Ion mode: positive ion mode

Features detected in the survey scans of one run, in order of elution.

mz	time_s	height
644.578	957	1.4e2
490.417	957	1.3e2
401.278	957	1.2e2
335.273	957	1.2e2
545.459	957	1.2e2
512.401	957	1.1e2
623.601	957	9.2e1
773.500	957	9.1e1
672.609	957	8.6e1
473.353	957	8.6e1
637.618	957	8.3e1
616.450	957	8.3e1
682.599	957	8.0e1
555.440	957	6.7e1
700.530	957	6.4e1
716.522	957	5.3e1
744.539	957	4.9e1
834.573	957	4.8e1
582.573	958	1.5e2
571.457	958	1.2e2
533.465	958	1.2e2
498.384	958	1.2e2
662.630	958	1.1e2
676.638	958	1.0e2
664.635	958	9.9e1
640.561	958	9.8e1
587.513	958	9.3e1
461.360	958	8.3e1
808.528	958	8.0e1
501.404	958	7.8e1
352.296	958	6.0e1
556.562	958	6.0e1
486.493	958	5.4e1
420.342	958	4.7e1
615.501	958	1.4e2
543.430	958	1.1e2
684.588	958	8.8e1
623.488	958	6.6e1
663.456	958	5.4e1
516.435	959	9.8e1
439.373	959	9.6e1
654.583	959	9.1e1
459.342	959	8.9e1
569.563	959	8.2e1
554.430	959	7.6e1
698.604	959	7.2e1
700.635	959	5.8e1
600.525	959	1.5e2
656.553	959	1.3e2
658.606	959	8.5e1
647.595	959	8.3e1
649.620	959	7.2e1
661.620	959	6.5e1
500.494	959	5.7e1
349.285	959	5.3e1
523.479	960	1.4e2
555.543	960	1.1e2
664.650	960	9.6e1
670.581	960	9.4e1
468.369	960	7.8e1
747.541	960	5.2e1
530.447	960	1.5e2
511.483	960	1.3e2
626.553	960	1.2e2
617.556	960	1.1e2
660.427	960	1.1e2
422.365	960	7.4e1
243.882	960	6.9e1
454.362	961	1.4e2
598.517	961	1.3e2
468.437	961	1.2e2
445.322	961	1.1e2
638.626	961	1.1e2
477.399	961	1.1e2
674.633	961	8.3e1
483.368	961	6.3e1
514.515	961	5.1e1
217.104	961	5.0e1
500.503	961	4.8e1
228.195	961	1.1e2
451.384	961	1.1e2
664.637	961	9.3e1
703.528	961	7.7e1
446.346	961	6.4e1
686.635	961	6.0e1
649.488	961	5.6e1
393.314	961	5.5e1
486.483	961	5.3e1
812.511	961	5.2e1
183.138	961	4.9e1
442.429	961	4.7e1
431.327	961	4.6e1
512.392	962	1.2e2
660.612	962	1.2e2
528.533	962	7.1e1
688.640	962	6.6e1
363.272	962	6.5e1
593.565	962	1.6e2
200.163	962	1.4e2
542.424	962	1.3e2
465.393	962	1.2e2
633.587	962	8.3e1
672.612	962	8.2e1
488.400	962	7.6e1
394.330	962	6.7e1
275.270	962	5.5e1
564.398	962	4.9e1
556.442	963	1.6e2
509.468	963	1.5e2
424.357	963	1.3e2
491.409	963	1.1e2
379.301	963	1.1e2
407.323	963	5.5e1
612.619	963	5.3e1
222.145	963	4.8e1
529.411	964	1.4e2
621.591	964	1.3e2
642.558	964	1.3e2
684.581	964	9.8e1
806.516	964	7.8e1
704.669	964	6.4e1
646.599	964	1.4e2
598.509	964	1.3e2
660.619	964	9.8e1
439.376	964	7.8e1
540.413	964	6.7e1
514.426	964	6.5e1
597.477	964	5.8e1
531.421	965	1.6e2
425.358	965	1.2e2
426.386	965	1.0e2
497.469	965	9.8e1
515.413	965	8.5e1
811.471	965	7.6e1
789.508	965	6.7e1
541.427	965	6.4e1
666.656	965	6.0e1
533.351	965	4.9e1
648.611	965	1.5e2
438.373	965	1.4e2
646.604	965	1.2e2
519.447	965	1.1e2
505.429	965	1.1e2
487.371	965	9.7e1
676.646	965	9.6e1
631.573	965	8.2e1
456.438	965	7.5e1
663.632	965	7.2e1
513.504	965	7.1e1
692.658	965	6.1e1
415.297	965	6.1e1
499.498	965	5.2e1
523.486	966	1.4e2
445.315	966	1.3e2
423.345	966	1.1e2
479.416	966	1.1e2
391.283	966	9.9e1
746.543	966	8.5e1
291.249	966	7.1e1
568.446	966	6.9e1
471.357	966	5.6e1
834.604	966	4.9e1
702.671	966	4.8e1
726.645	966	4.8e1
584.595	966	4.7e1
507.449	966	1.3e2
447.351	966	1.1e2
463.379	966	9.5e1
453.393	966	9.0e1
664.646	966	8.9e1
651.636	966	6.5e1
474.383	966	6.4e1
393.309	966	5.2e1
217.107	966	4.8e1
610.600	967	1.3e2
547.482	967	1.2e2
453.401	967	8.2e1
569.455	967	6.2e1
313.235	967	5.9e1
407.331	967	5.1e1
352.297	967	4.8e1
634.599	967	1.5e2
441.351	967	1.1e2
503.410	967	1.0e2
443.329	967	8.5e1
439.379	967	8.4e1
647.601	967	7.7e1
394.337	967	6.1e1
419.316	967	5.6e1
673.613	967	5.1e1
677.650	967	4.7e1
480.433	968	1.5e2
544.464	968	1.2e2
619.573	968	1.2e2
662.628	968	1.1e2
488.399	968	7.8e1
690.646	968	7.6e1
678.651	968	7.3e1
355.288	968	5.7e1
402.291	968	4.7e1
